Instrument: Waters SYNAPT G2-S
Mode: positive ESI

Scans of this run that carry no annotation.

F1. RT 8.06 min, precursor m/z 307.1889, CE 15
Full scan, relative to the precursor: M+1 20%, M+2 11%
148.0762:26 156.8893:45 159.0885:26 176.0757:30 209.8725:60 215.1432:32 220.0346:38 222.1033:30 222.9115:66 223.1035:36 227.8822:43 227.8882:24 239.0774:57 242.9124:58 265.1022:47 278.2329:28 305.1071:30 307.1883:100

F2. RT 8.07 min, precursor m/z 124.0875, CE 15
122.9899:100 124.0867:54

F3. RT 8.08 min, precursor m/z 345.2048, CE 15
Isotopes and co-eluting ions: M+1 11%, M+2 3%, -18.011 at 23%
131.8603:52 194.8394:39 234.1299:84 238.8691:68 244.0958:42 258.1052:100 270.2136:58 285.1510:39 288.2396:50 306.1579:58 307.1364:63 313.1808:74 323.1656:50 345.2064:45

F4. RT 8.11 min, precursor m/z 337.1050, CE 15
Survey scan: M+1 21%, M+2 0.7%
107.9742:100 122.9354:56 162.2006:61 171.1243:43 178.9987:49 199.8249:47 218.9634:79 225.1303:54 233.9628:46 245.9783:60 263.2253:46 279.2702:46 295.3439:42 306.8009:39 309.0166:42 324.3866:51 325.1800:57 337.1081:73

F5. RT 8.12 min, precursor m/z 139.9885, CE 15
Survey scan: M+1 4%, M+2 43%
125.8878:35 131.0130:35 134.4200:54 136.5467:100

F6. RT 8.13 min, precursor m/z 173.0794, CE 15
105.0451:36 117.0630:30 129.9835:100 131.0860:60 133.0779:53

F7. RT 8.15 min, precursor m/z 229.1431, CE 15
105.0348:21 105.0453:55 105.0717:23 123.0448:21 132.0662:31 141.0743:27 149.9916:21 151.0408:100 152.0401:21 160.1021:41 162.1266:21 170.0596:41 189.0415:21 200.0763:23 201.1534:38 213.0540:44 213.1114:27 217.1582:20

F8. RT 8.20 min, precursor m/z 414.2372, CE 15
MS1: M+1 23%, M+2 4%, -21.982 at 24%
111.0069:6 186.9111:12 264.9279:7 326.2770:8 329.1626:8 333.2865:12 355.1570:17 381.2117:26 396.2192:6 396.2367:7 397.2278:34 414.2372:100

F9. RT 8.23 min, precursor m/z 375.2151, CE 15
112.9617:69 168.8956:60 274.8178:83 288.1913:89 289.9502:51 302.1882:71 319.1538:74 319.1884:43 361.2495:100 371.8574:54

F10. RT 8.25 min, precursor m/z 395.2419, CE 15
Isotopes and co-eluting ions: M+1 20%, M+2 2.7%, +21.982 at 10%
130.0698:39 134.1483:30 138.0397:40 168.1892:32 181.1621:35 207.1191:31 222.1685:29 272.7433:29 289.3195:33 301.3745:28 308.2493:29 311.8621:31 312.9090:37 314.8466:30 315.9318:32 325.7416:31 362.6507:28 395.2415:100

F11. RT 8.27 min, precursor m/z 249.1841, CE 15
107.0852:100 117.0709:60 123.0700:47 131.0860:62 132.9069:53 133.0299:84 151.0998:47 166.9011:47 166.9416:72 192.9135:66

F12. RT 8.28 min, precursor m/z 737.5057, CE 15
238.7386:21 257.0513:11 263.1380:18 274.7940:10 379.4421:11 392.2012:11 422.7471:11 431.3326:16 447.4811:12 461.7082:13 475.9221:10 498.0532:14 590.0698:20 608.3815:28 668.5919:19 669.2211:12 737.5027:100 737.5143:41

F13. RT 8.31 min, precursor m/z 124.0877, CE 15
124.0889:100

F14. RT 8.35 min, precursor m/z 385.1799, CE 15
125.9818:40 153.0664:37 179.1460:63 182.9863:27 186.9112:54 200.0947:48 207.1253:27 230.0248:37 255.0610:35 256.8460:31 287.1451:42 303.6677:37 317.2035:31 322.0620:27 342.8017:33 350.1699:75 352.2516:33 385.1791:100

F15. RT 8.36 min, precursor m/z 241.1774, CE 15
107.0848:45 130.0816:45 143.0624:65 195.1073:33 201.1177:27 201.2035:45 228.1393:100

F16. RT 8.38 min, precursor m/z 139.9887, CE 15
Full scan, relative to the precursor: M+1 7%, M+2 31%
101.9613:100 101.9783:45 113.1519:42 113.9002:52 115.0550:94 122.9012:58 127.0473:58 129.8453:55 137.9533:52

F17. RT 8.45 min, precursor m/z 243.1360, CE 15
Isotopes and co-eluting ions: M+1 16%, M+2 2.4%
105.0685:100 133.0325:37 145.0904:37 152.8763:34 157.0780:37 160.1113:36 174.0932:59 183.1157:39 185.0841:39 213.1296:63

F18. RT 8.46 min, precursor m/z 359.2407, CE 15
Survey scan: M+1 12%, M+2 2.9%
117.0732:5 119.0874:4 120.0890:3 192.9088:3 231.1647:5 298.8454:5 313.2020:4 342.2542:4 352.1573:5 359.2413:100

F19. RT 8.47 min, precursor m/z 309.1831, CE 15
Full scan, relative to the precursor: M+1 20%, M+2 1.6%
149.0627:60 163.9489:68 166.0871:47 187.1010:34 192.0903:30 217.1040:53 222.9109:74 248.1179:100 250.8968:43 265.1579:79 280.7561:60 292.1900:47

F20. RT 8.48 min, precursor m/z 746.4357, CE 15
219.9676:75 263.1024:100 337.8594:70 354.1854:83 427.2343:77 442.1005:92 546.3831:65 558.8660:92 615.6849:65 657.1909:70 680.3906:85 680.8323:67 683.3541:75 684.4631:65 686.0099:92 700.7623:83 700.8112:75 702.8998:75

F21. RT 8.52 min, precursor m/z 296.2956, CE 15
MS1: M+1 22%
111.1280:5 126.9009:5 136.0619:6 146.9586:10 149.1697:5 151.1437:4 172.9704:7 183.0811:7 198.2040:6 218.8346:5 219.8517:7 237.8399:5 247.1085:4 255.1587:5 255.9722:5 262.0226:8 269.1927:5 296.2987:100

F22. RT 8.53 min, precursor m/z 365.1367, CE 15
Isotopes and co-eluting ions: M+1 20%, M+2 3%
130.9809:17 140.0864:19 164.9232:21 184.0269:23 197.0456:21 220.1913:18 236.1039:32 241.8438:32 277.7214:26 300.0424:17 311.1223:20 318.0835:27 331.6534:19 338.2212:33 339.7489:21 346.0684:32 354.7939:23 365.1328:100

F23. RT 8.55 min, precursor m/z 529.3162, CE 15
100.0265:100 105.0697:36 112.0494:56 136.0797:33 152.8127:45 157.0045:36 244.8865:35 300.9569:35 315.1888:42 343.2274:51 358.9761:35 374.7532:40 398.9298:40 405.3044:65 418.6903:73 454.8678:36 504.3300:35 507.2263:42

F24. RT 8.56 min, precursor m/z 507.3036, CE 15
120.9865:30 132.0521:34 135.0325:41 193.0323:34 249.1257:57 292.9397:39 298.0317:57 323.2040:100 331.1672:43 344.8206:62 353.0928:36 403.4957:46 431.7334:38 449.2597:50 491.2966:52 497.7727:39 507.3004:41 507.3086:55

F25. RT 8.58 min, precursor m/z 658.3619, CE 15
232.1296:5 243.1134:3 256.0186:3 285.1482:3 297.1332:3 331.3828:2 355.1400:3 378.7899:3 454.6974:3 457.2703:3 480.1726:3 481.2334:3 482.5184:3 524.2870:3 622.6075:6 632.1157:5 636.6797:4 658.3636:100

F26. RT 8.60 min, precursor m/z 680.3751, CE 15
177.0923:29 303.8972:23 347.0645:14 391.4545:14 404.7945:14 438.9181:18 512.2498:85 536.9711:37 562.8073:25 563.3079:19 567.9586:23 594.7860:15 614.3298:19 632.3568:28 659.3881:24 660.0342:21 663.3915:19 680.3759:100

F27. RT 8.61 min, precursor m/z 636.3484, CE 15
187.9433:4 227.1287:3 253.1066:3 265.1591:5 273.1331:5 355.1563:4 380.7424:5 477.7306:3 513.8293:4 542.3903:5 542.4402:5 548.7891:7 550.9529:3 551.3221:4 556.9796:7 607.9996:5 616.5146:4 636.3475:100

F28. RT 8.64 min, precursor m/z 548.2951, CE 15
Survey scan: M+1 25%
137.1536:3 141.0204:3 178.8284:2 213.7752:14 232.2059:2 287.1157:2 353.7611:2 385.2371:2 395.2918:2 422.4292:2 446.5246:2 473.2559:2 473.5377:2 503.3857:2 506.9451:2 507.2789:3 517.0107:2 548.2965:100

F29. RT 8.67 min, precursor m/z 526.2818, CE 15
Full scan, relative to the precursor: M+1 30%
108.8702:19 191.0437:21 193.9836:23 197.9763:21 199.0941:25 287.1496:37 311.2907:19 359.1879:19 419.2256:27 427.2206:23 458.7700:20 465.2499:32 474.2450:20 486.1416:23 507.2796:22 515.2013:21 524.6448:24 526.2798:100

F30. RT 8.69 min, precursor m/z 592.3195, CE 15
111.0428:28 132.0942:35 191.1796:41 227.1996:23 240.1339:52 276.7972:25 277.1862:36 318.8122:34 353.1179:27 407.2016:100 435.1976:26 449.2438:31 469.2386:26 470.3644:37 491.0591:31 513.9294:39 537.3432:26 551.3311:32

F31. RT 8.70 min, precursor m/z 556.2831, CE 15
170.9178:29 170.9877:100 172.0661:26 173.1225:18 180.8889:17 199.1347:14 232.9809:15 255.9937:12 298.2832:15 347.7926:19 367.1815:16 391.1925:15 466.2261:14 484.7302:22 495.2477:24 510.7167:28 535.2708:14 541.1368:14

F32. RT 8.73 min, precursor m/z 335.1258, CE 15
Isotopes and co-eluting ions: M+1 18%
123.0796:2 127.0371:4 135.0668:2 154.9681:2 163.9327:3 212.0001:2 218.1155:3 226.7910:2 235.1350:2 255.8541:2 265.2972:2 270.0500:2 276.9006:2 279.0600:2 279.0663:3 304.9455:2 309.1930:2 335.1260:100

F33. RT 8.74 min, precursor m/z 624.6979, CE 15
171.0751:2 202.8592:2 287.1422:2 452.3928:3 490.2296:2 559.3204:3 580.6688:3 580.6816:5 581.0043:10 581.3348:2 581.3558:4 583.3092:2 596.3272:3 600.3285:3 605.9996:2 612.2107:2 617.3397:2 624.6973:100

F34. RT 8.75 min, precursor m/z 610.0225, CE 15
221.0789:2 287.1495:2 320.8367:2 449.2356:2 529.2954:2 564.4873:2 565.9805:2 565.9965:7 566.3211:3 567.9718:4 570.6301:3 578.3692:3 581.0056:2 585.9983:5 586.6533:2 589.4073:2 595.8273:3 610.0228:100

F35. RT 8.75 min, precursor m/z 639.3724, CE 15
284.8076:3 288.7146:2 315.1707:2 353.6904:3 376.2023:3 449.1205:3 453.4273:2 473.0274:2 478.2035:2 537.3204:6 563.5859:3 595.3432:4 596.0195:5 596.3484:7 610.3547:3 614.9093:3 637.7036:5 639.3772:100

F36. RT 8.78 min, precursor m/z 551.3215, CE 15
199.0944:1 206.0554:1 211.7636:1 243.1177:1 287.1522:1 363.1741:1 368.3079:1 374.4638:1 419.2245:1 428.6519:1 463.7550:1 470.7885:1 507.2901:1 520.2718:1 529.3064:1 537.2913:1 549.0461:1 551.3214:100

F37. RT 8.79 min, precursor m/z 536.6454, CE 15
147.0833:1 247.2037:1 271.1534:1 287.1461:1 301.1653:1 310.1653:1 332.6823:1 451.2322:1 452.2356:1 463.2533:2 479.2483:1 494.9121:4 495.2598:1 499.4832:1 501.3559:1 511.9599:1 527.2935:1 536.6448:100

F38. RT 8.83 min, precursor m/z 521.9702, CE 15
139.0738:5 154.9688:6 166.9736:6 184.0764:9 240.8592:9 331.1759:5 334.2751:8 366.8667:7 379.1527:7 383.6918:6 420.2267:8 436.4515:8 437.3623:8 488.8386:6 495.5018:8 504.2843:7 517.6907:8 521.9738:100

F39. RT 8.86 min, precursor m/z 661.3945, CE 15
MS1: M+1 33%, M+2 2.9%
598.3165:1 618.3366:2 642.1708:1 661.3937:100

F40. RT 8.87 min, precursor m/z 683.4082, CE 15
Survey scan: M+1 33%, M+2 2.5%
127.0384:1 213.1123:1 331.1720:1 361.9268:1 369.2286:1 429.1853:1 436.9428:1 502.4919:1 507.7759:1 515.2769:1 609.7249:1 613.3472:1 623.3781:1 626.2773:1 633.8832:1 659.0442:1 663.8982:1 683.4078:100

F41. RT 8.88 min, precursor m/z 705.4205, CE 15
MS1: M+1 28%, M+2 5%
177.1153:1 292.0948:1 398.4279:2 399.1584:1 432.8765:1 471.4744:1 522.1047:1 558.2981:1 575.7834:1 595.3563:1 639.3846:2 663.3743:2 666.5961:1 684.6743:1 689.7807:1 691.2701:1 695.9448:1 705.4210:100

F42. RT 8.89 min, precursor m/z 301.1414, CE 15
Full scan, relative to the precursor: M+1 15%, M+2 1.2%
104.9833:30 107.0875:31 147.8762:22 165.9785:100 168.8728:26 170.0979:18 179.0621:20 179.0681:40 180.8197:18 185.0687:26 203.1319:22 205.0341:19 210.0449:16 214.1491:30 241.2393:17 243.1160:23 246.1418:31 247.1648:25

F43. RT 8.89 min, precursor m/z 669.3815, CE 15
131.9240:50 231.0568:8 301.1313:7 365.1320:7 366.8371:6 371.1501:9 388.2541:17 419.2794:7 463.7731:12 485.2662:10 573.8395:6 592.1930:6 615.6954:9 622.3962:6 624.3603:8 631.9266:7 639.3790:26 669.3849:100

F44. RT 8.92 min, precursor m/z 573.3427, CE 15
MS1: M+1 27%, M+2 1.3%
121.0678:1 162.9684:1 177.0764:1 287.1428:1 291.7792:1 304.2266:1 362.7880:1 375.2032:1 403.2330:1 472.9323:3 477.3017:1 484.1353:4 507.2896:1 510.2772:1 511.1616:1 530.7996:1 552.5222:1 573.3420:100

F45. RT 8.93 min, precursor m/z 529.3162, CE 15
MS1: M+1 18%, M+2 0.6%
124.9820:1 375.2016:1 419.2273:1 467.2472:1 507.2789:1 523.2657:1 529.3159:100

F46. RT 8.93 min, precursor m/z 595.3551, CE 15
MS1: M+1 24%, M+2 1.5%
181.0857:2 199.0963:2 227.2010:2 262.0221:1 271.1501:2 343.1279:2 375.1985:2 469.2416:2 474.7877:4 496.3632:2 508.3290:2 516.2781:2 527.1360:1 528.5214:2 550.5986:12 566.0828:2 578.0757:2 595.3557:100

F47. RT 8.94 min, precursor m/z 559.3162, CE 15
122.0703:100 158.9632:7 165.0110:7 227.1328:7 262.1213:8 301.1753:10 312.8970:11 328.9048:8 347.8853:11 354.8657:9 382.7751:8 404.8086:7 475.1830:7 496.3425:7 498.3029:7 529.3092:43 538.8463:12 559.3169:52

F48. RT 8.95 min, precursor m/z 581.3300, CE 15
125.0674:9 148.9269:8 177.1155:11 182.8932:6 244.8749:7 252.8771:7 273.2226:9 363.0471:7 366.8855:12 409.2195:7 451.2333:6 485.2842:8 513.2237:6 551.1025:8 552.2667:8 555.2059:6 563.3489:7 581.3300:100

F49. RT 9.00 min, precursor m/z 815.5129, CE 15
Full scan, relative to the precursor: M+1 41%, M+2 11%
167.9370:1 729.3989:1 815.5123:100

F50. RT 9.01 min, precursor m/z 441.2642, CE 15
187.1309:6 189.0050:8 227.8949:4 228.2050:5 243.1209:8 243.1265:6 244.1262:6 268.9350:5 273.1331:5 283.7708:5 323.8130:5 342.2482:5 347.1638:4 356.3773:5 359.7459:38 409.0590:5 426.1285:4 441.2614:100

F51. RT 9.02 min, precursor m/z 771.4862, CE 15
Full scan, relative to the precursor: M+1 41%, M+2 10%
636.5876:1 685.3761:2 771.4860:100

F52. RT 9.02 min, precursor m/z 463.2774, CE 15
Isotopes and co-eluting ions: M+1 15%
127.0388:2 199.0917:3 200.1007:2 227.2012:10 229.1404:2 244.1663:17 245.0963:5 251.2034:3 305.7362:3 319.1476:4 337.1570:2 344.1394:2 344.2272:3 346.7597:3 392.2094:2 399.2439:2 436.2088:4 463.2807:100

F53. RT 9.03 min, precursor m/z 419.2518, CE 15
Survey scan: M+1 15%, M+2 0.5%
112.0491:13 127.0362:11 149.0219:19 155.0652:28 155.0851:12 171.0595:12 227.2018:77 242.8271:11 286.1985:11 293.1335:48 315.3528:11 333.1388:13 335.2998:20 347.1870:22 357.1695:12 375.2646:19 404.3699:13 419.2551:100

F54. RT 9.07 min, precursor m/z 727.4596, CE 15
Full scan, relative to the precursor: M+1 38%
111.0422:1 271.1465:1 428.1113:1 444.0619:1 447.2544:1 458.7173:1 459.3045:1 479.6778:1 495.2789:1 528.7976:1 550.6002:1 564.4340:1 576.8487:1 631.3278:1 636.8338:1 641.3447:1 712.4812:1 727.4598:100

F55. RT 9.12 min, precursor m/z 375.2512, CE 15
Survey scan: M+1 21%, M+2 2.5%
121.0298:1 209.0500:1 222.9075:1 234.1695:1 237.8916:1 245.2760:1 249.1083:2 249.9259:1 299.7357:1 308.1754:1 312.3245:1 312.7262:1 320.0364:1 324.7935:1 331.1920:1 364.9140:1 372.9868:1 375.2522:100

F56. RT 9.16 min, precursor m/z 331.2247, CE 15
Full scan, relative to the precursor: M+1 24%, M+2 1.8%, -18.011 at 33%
119.0847:43 128.0662:75 147.1197:61 203.1072:34 207.1236:59 209.1339:43 210.1052:32 214.0969:39 216.8346:43 220.0955:66 240.2693:50 286.2577:100 290.0984:57 316.0910:50

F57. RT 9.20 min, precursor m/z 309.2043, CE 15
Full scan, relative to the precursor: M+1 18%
100.0466:56 137.0349:87 138.1134:62 145.8303:76 149.1836:73 152.1488:59 165.0266:63 165.1260:71 166.1559:70 169.8401:73 175.0608:71 227.7652:67 261.7388:100 265.1253:59 265.1591:59 268.9865:70 270.7601:90 285.2831:60

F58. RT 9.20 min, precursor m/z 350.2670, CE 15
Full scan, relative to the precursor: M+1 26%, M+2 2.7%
148.0853:45 171.1178:28 199.2051:31 204.0960:70 213.0125:43 213.1236:36 218.9315:31 223.1140:46 250.1321:61 286.2004:70 304.2597:54 304.2671:56 305.2647:67 309.2013:73 309.2083:100 310.2050:38 310.2109:46 350.2706:61

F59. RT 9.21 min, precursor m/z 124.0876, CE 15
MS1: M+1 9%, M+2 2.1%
123.0566:100

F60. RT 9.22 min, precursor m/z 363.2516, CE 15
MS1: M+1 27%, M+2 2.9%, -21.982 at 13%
117.0648:78 184.8935:51 184.9788:27 185.8947:100 198.8490:33 258.8670:27 263.2195:44 267.1021:47 276.9243:44 284.8544:36 304.2560:62 324.2346:25 326.8371:25 341.8562:25 363.2523:55
